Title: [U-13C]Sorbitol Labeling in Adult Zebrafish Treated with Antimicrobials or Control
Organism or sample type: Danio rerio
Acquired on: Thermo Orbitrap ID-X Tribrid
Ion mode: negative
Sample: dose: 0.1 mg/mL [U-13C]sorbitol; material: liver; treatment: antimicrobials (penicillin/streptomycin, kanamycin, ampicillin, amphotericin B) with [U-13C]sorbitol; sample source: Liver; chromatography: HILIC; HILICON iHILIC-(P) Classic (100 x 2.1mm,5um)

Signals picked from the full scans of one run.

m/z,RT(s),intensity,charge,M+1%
112.052,133,1.6e4,-,-
116.072,133,8.3e3,-,-
872.694,133,3.4e3,-,-
205.159,133,2.7e3,-,-
389.291,133,2.9e4,-,-
294.179,133,2.2e4,1,8
351.221,133,1.3e4,1,32
122.024,133,2.8e3,-,-
191.107,134,5.5e3,-,-
247.088,134,3.2e3,-,-
740.523,134,3.1e3,-,-
238.075,134,2.8e3,-,-
75.009,134,6.1e3,-,-
249.099,134,5.2e3,-,-
213.076,134,3.0e3,-,-
396.348,135,1.2e4,-,-
871.690,135,6.3e3,-,-
177.092,135,6.6e3,-,-
763.596,135,3.7e3,-,-
843.659,135,2.8e3,-,-
748.486,135,2.9e4,2,97
179.046,135,2.6e4,-,-
799.597,135,2.5e4,1,54
747.478,135,1.7e4,2,89
442.227,135,6.5e3,-,-
735.479,135,5.2e3,-,-
724.486,136,5.1e4,2,70
761.581,136,5.0e4,-,-
723.478,136,2.5e4,2,121
737.494,136,2.1e4,-,-
738.502,136,1.6e4,2,92
726.499,136,1.6e4,-,-
736.987,136,9.0e3,-,-
242.176,136,3.7e4,-,-
517.300,136,3.6e4,-,-
336.149,136,3.1e4,1,11
131.071,139,7.1e4,-,-
157.087,139,4.3e4,-,-
283.264,139,4.3e4,-,-
205.035,139,4.1e4,-,-
447.311,139,3.5e4,-,-
296.096,139,3.4e4,-,-
534.184,139,3.0e4,-,-
171.066,139,2.2e4,-,-
202.079,139,1.8e4,-,-
613.303,140,3.4e4,1,35
135.045,140,2.0e4,-,-
270.101,140,1.6e4,-,-
227.092,140,1.3e4,-,-
301.104,140,7.6e3,-,-
171.139,140,6.5e3,-,-
121.031,140,5.5e3,-,-
173.082,140,4.9e4,1,9
389.291,140,1.2e4,1,24
612.334,140,5.8e3,-,-
113.989,140,5.3e3,-,-
219.175,140,3.4e3,-,-
357.175,140,2.9e3,-,-
166.051,141,2.2e4,-,-
229.036,141,1.0e4,-,-
295.191,141,6.4e3,-,-
233.154,141,5.9e3,-,-
109.040,141,4.4e3,-,-
201.025,141,3.8e3,-,-
179.035,141,3.2e3,-,-
136.991,141,3.0e3,-,-
137.035,141,5.2e3,-,-
396.348,141,4.9e3,-,-
418.325,141,4.9e3,-,-
191.107,141,4.6e3,-,-
99.008,141,4.3e3,-,-
215.092,141,4.1e3,-,-
269.248,141,2.9e3,-,-
146.025,141,1.0e4,-,-
147.066,141,9.7e3,-,-
157.050,141,9.5e3,-,-
147.030,141,6.0e3,-,-
187.061,141,5.8e3,-,-
294.179,141,4.4e3,-,-
87.020,141,3.5e3,-,-
126.031,141,3.0e3,-,-
248.095,141,3.0e3,-,-
157.123,142,5.7e4,-,-
180.033,142,5.3e4,1,5
159.102,142,1.7e4,-,-
256.236,142,1.1e4,-,-
199.170,142,5.5e3,-,-
124.051,142,3.2e3,-,-
279.233,142,2.8e3,-,-
114.019,142,2.6e3,-,-
99.020,143,5.0e3,-,-
114.937,143,4.9e3,-,-
242.177,143,3.6e3,-,-
145.051,144,3.9e4,-,-
155.005,144,3.7e3,-,-
463.234,144,3.2e3,-,-
87.009,145,3.0e3,-,-
117.020,145,2.7e3,-,-
99.009,145,2.7e3,-,-
255.233,146,7.6e4,-,-
